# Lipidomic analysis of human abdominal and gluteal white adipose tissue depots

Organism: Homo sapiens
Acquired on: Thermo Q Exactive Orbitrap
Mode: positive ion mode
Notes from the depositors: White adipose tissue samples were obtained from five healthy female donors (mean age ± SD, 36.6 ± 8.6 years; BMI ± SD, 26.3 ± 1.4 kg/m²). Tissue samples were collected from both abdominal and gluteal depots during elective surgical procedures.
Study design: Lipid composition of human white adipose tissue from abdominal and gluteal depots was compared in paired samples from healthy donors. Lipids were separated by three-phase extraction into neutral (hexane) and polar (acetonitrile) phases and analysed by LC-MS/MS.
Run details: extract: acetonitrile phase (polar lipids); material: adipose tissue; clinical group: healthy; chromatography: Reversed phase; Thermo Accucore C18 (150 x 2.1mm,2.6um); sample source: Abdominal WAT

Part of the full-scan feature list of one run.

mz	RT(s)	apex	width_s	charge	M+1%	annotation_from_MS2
728.4834	209	1.4e7	11	1	44
438.3793	209	1.3e7	16	1	25
714.4043	209	8.3e6	8	1	48
487.3526	209	1.6e6	11	1	40
756.5183	209	1.2e6	11	1	54
755.4949	209	8.6e5	11	-	-
804.4016	209	7.9e5	11	-	-
275.2582	209	7.0e5	11	-	-
362.3421	209	6.9e5	11	-	-
674.4635	211	2.0e6	8	-	-
480.3092	211	7.6e5	13	-	-	LPE 18:1, C23H46NO7P [M+H]+
730.4630	214	2.9e6	16	1	50
758.4948	214	9.8e5	13	1	50
407.2843	214	8.2e5	278	-	-
654.3327	217	5.9e6	11	1	37
394.3532	217	3.2e6	16	1	20	C21H48NO5+
682.3640	217	2.3e6	11	-	-
637.3058	217	1.5e6	11	-	-
672.5268	217	7.8e5	19	1	39
309.3268	219	5.9e6	11	1	21
315.2533	219	7.4e5	11	-	-	Dibutyl sebacate, C18H34O4 [M+H]+
480.3459	222	1.7e6	13	1	26	C24H51NO6P+
628.5007	222	1.1e6	16	1	36	C32H70NO10+
485.3612	225	3.3e6	8	1	32
427.3581	225	1.9e6	8	1	30
508.4373	225	8.5e5	8	-	-
445.3685	225	8.1e5	8	1	31	C29H49O3+
584.4742	227	1.5e6	16	1	31
440.4107	230	2.1e7	11	1	30
713.4622	230	1.6e6	11	-	-
718.4175	230	9.3e5	11	-	-
734.3910	230	6.9e5	11	-	-
358.3685	233	2.8e6	11	1	24
540.4481	233	2.1e6	16	1	33
438.2987	235	8.1e5	11	-	-	C21H45NO6P+
381.3118	238	3.4e7	11	1	24	C22H41N2O3+
404.3007	238	2.0e7	11	1	20
403.2938	238	1.5e7	11	-	-
426.3696	238	1.0e7	11	1	27
409.2565	238	6.5e6	11	1	23
432.3326	238	5.6e6	11	1	24
496.4217	238	3.8e6	16	1	28
271.1907	238	3.3e6	11	-	-	C15H27O4+
425.2305	238	2.3e6	11	-	-
419.2676	238	2.1e6	11	-	-
511.4844	238	1.0e6	11	1	33
328.3578	238	7.6e5	13	1	22
452.3955	243	7.5e6	19	1	26
515.2909	246	2.8e6	11	1	24
396.3843	246	1.1e6	8	-	-
383.2047	249	5.5e6	131	-	-
744.4445	249	1.6e6	13	1	45
300.2901	251	2.1e7	11	1	19	Palmitoylethanolamide, C18H37NO2 [M+H]+
322.2721	251	1.7e6	11	-	-
556.4948	254	1.3e6	11	1	34	C33H66NO5+
749.3998	254	1.2e6	16	1	46
430.3902	254	8.3e5	13	1	26
408.3692	257	1.9e6	21	1	26
522.3415	257	1.7e6	8	-	-
645.4674	257	6.7e5	13	2	71
554.1775	259	9.2e5	11	1	44
615.4537	262	3.8e6	13	1	44
515.2911	265	3.8e6	11	1	26
532.3177	265	9.0e5	11	-	-
586.5055	265	8.5e5	8	-	-
601.4412	265	6.9e5	13	2	69
579.4280	267	6.8e5	16	2	66
415.3175	270	2.8e6	11	-	-	C22H43N2O5+
437.2997	270	1.7e6	11	-	-
342.3009	270	1.4e6	11	-	-	C20H40NO3+
557.4146	270	7.7e5	16	2	65
535.4017	273	7.5e5	16	2	52
524.3723	275	5.5e6	13	1	28	LPC 18:0, C26H54NO7P [M+H]+
395.3276	275	2.9e6	8	1	28	C23H43N2O3+
417.3101	275	1.4e6	8	1	24
440.3857	275	1.0e6	13	-	-
314.3058	275	7.3e5	11	-	-
692.3103	281	2.0e6	8	1	29
479.3103	286	2.6e6	11	-	-
474.3552	286	1.4e6	8	-	-
717.4597	291	1.1e6	8	-	-
738.3891	291	9.5e5	8	-	-
362.2983	296	5.1e6	13	2	49
902.3960	296	2.7e6	8	1	57
723.5893	296	2.3e6	13	1	48
342.3007	296	1.3e6	11	-	-	GABA-C16:0, C20H39NO3 [M+H]+
885.3686	296	1.3e6	8	-	-
340.2851	302	5.0e6	13	2	47
679.5631	302	1.5e6	11	1	41
802.5225	302	1.2e6	11	-	-
807.4779	302	1.1e6	11	1	57
725.5218	310	8.6e5	40	2	75
453.3694	310	8.0e5	13	1	34	C26H49N2O4+
572.5258	310	6.9e5	10	-	-
692.3095	312	2.8e6	10	-	-
703.5088	312	1.1e6	34	2	93
409.3431	315	1.0e8	11	1	27	C24H45N2O3+
431.3250	315	4.1e7	11	1	26
454.4009	315	2.9e7	11	1	29	C26H52N3O3+
468.4418	315	8.8e6	11	1	30
447.2990	315	5.4e6	11	1	26
440.3853	315	2.0e6	11	-	-	C25H50N3O3+
681.4955	315	1.4e6	37	2	77
821.6023	315	1.1e6	11	-	-
675.4195	315	7.9e5	11	-	-
451.3191	315	6.9e5	8	-	-
355.3323	318	6.6e5	11	-	-
659.4824	320	1.6e6	40	2	79
584.5259	320	1.1e6	11	1	43	C35H70NO5+
628.1959	320	1.1e6	11	1	53
637.4694	323	1.9e6	45	2	78
369.3481	323	1.4e6	11	-	-	C22H45N2O2+
520.3625	323	8.0e5	11	-	-
284.2951	326	2.1e6	13	1	17
615.9579	326	1.5e6	35	1	10
918.6214	328	4.3e7	11	1	61
923.5763	328	2.1e7	11	1	61
939.5499	328	9.5e6	11	1	60
946.6520	328	8.3e6	11	1	62
593.4431	328	2.1e6	48	2	72
550.3721	328	1.9e6	8	-	-
932.6366	328	1.0e6	11	-	-
677.3441	328	1.0e6	8	-	-
528.3902	328	9.1e5	8	-	-
598.5052	328	8.5e5	14	1	35	C35H68NO6+
328.3212	331	2.6e7	11	1	22
350.3033	331	2.4e6	8	-	-
463.3190	331	1.3e6	8	-	-
423.3271	331	7.5e5	11	-	-
571.4300	334	2.1e6	48	2	65
413.2669	337	2.1e7	29	1	26
436.3429	337	1.3e7	59	1	30	C26H46NO4+
429.2410	337	4.1e6	61	1	28
540.4272	337	2.4e6	11	1	33	C31H58NO6+
549.4170	337	1.9e6	43	2	63
803.5443	337	9.0e5	11	1	51
422.3271	337	6.9e5	61	-	-	C25H44NO4+
391.2849	339	2.9e7	24	1	26
527.4040	339	1.6e6	48	2	62
465.3309	342	5.7e6	16	-	-
443.3488	342	5.2e6	8	-	-	C24H47N2O5+
361.2226	342	4.9e6	315	1	19	Tributyl citrate, C18H32O7 [M+H]+
746.4599	342	3.1e6	13	1	47
279.1596	342	1.3e6	40	1	20	C16H23O4+
476.3300	342	1.3e6	51	1	34
790.5602	342	1.1e6	14	1	49	C42H80NO10P [M+H]+
459.3031	342	9.1e5	51	1	24
357.1476	342	6.7e5	13	-	-
510.4528	345	5.5e6	11	1	32
554.4790	345	5.3e6	16	1	38	C33H64NO5+
751.4151	345	1.5e6	27	1	45
370.3322	345	1.2e6	11	-	-	C22H44NO3+
505.3907	345	1.1e6	51	2	55
371.3162	347	1.2e7	11	1	23	C22H43O4+
393.2984	347	7.1e6	16	1	23
416.3741	347	5.0e6	13	1	24
388.3429	347	1.5e6	11	1	24	C22H46NO4+
483.3780	347	8.7e5	48	2	63
676.3149	350	6.9e5	11	-	-
451.3192	353	2.8e7	11	1	27
473.3012	353	1.4e7	11	1	27
496.3771	353	1.1e7	11	1	27
489.2752	353	1.1e6	11	-	-
507.3417	355	1.8e6	11	1	27
504.3614	355	1.1e6	46	1	32
934.6423	366	1.9e6	8	1	60
955.5709	366	7.8e5	8	-	-
368.4257	371	4.4e6	40	1	25
370.3322	371	8.4e5	11	-	-	C22H44NO3+
702.2148	374	8.1e5	11	1	59
354.3009	379	2.5e6	13	2	51
376.3144	379	2.1e6	13	2	57
751.6208	379	8.9e5	16	1	49
707.5946	379	6.9e5	13	1	44
441.2985	382	2.1e6	61	1	27
464.3747	385	1.0e6	59	1	31
437.3746	387	1.1e6	8	-	-
713.4621	390	2.6e6	19	-	-
419.3165	390	2.0e6	51	1	28
718.4176	390	1.8e6	24	1	50
734.3917	390	9.1e5	21	1	48
712.4539	390	8.0e5	13	-	-
696.4352	390	6.7e5	16	1	43
259.1697	393	1.9e6	13	1	19
639.3655	393	6.6e5	13	-	-
414.3587	395	1.6e6	11	-	-	C24H48NO4+
503.3297	395	1.6e6	11	-	-
548.3896	395	8.8e5	11	1	34
923.5775	403	1.1e6	11	-	-
918.6222	403	9.7e5	11	1	57
518.3467	406	2.6e6	11	1	31
513.3913	406	1.0e6	11	-	-
312.3266	409	1.0e6	56	1	22
455.3143	414	7.7e5	37	1	29
338.3422	417	5.4e6	11	1	23	C22H44NO+
360.3243	417	8.8e5	11	-	-
433.3323	417	7.2e5	45	1	30
493.3512	419	2.5e6	32	1	30
516.4272	419	2.0e6	40	1	35	C29H54O6 [M+NH4]+
488.3958	422	3.6e6	35	1	29
